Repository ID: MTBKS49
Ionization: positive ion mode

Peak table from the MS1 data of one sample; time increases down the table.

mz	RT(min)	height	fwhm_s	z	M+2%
324.088	3.05	8.6e1	4	-	-
162.040	3.05	8.2e1	4	-	-
398.018	3.05	6.2e1	4	-	-
132.047	3.05	3.9e1	3	-	-
481.971	3.06	8.3e1	4	-	-
180.051	3.06	7.3e1	4	-	-
384.839	3.06	3.6e1	11	-	-
802.114	3.07	8.3e1	2	-	-
330.212	3.07	5.7e1	3	-	-
381.065	3.08	1.5e2	3	-	-
383.065	3.08	7.4e1	3	-	-
191.031	3.08	5.7e1	3	-	-
381.061	3.09	1.4e2	3	-	-
125.967	3.10	4.6e1	5	-	-
128.953	3.10	5.3e1	5	-	-
388.994	3.13	1.3e2	3	-	-
384.017	3.13	1.1e2	3	-	-
339.983	3.13	9.9e1	3	-	-
154.024	3.13	9.1e1	3	-	-
629.062	3.13	7.6e1	3	-	-
382.017	3.13	6.3e1	3	-	-
626.052	3.13	5.8e1	2	-	-
423.033	3.13	5.0e1	3	-	-
324.103	3.14	5.1e1	3	-	-
425.047	3.15	1.0e2	4	-	-
413.137	3.15	8.9e1	3	-	-
191.031	3.15	5.8e1	3	-	-
177.053	3.15	4.7e1	23	-	-
422.137	3.17	6.5e1	4	-	-
382.831	3.19	3.9e1	8	-	-
114.959	3.20	6.5e1	13	-	-
186.979	3.21	8.4e1	5	-	-
333.138	3.21	6.1e1	3	-	-
607.266	3.21	3.7e1	3	2	-
297.077	3.22	4.1e1	7	-	-
138.978	3.25	1.0e2	75	-	-
128.951	3.25	6.4e1	50	-	-
178.989	3.25	4.5e1	23	-	-
380.838	3.26	4.1e1	11	-	-
186.966	3.27	1.4e2	4	-	-
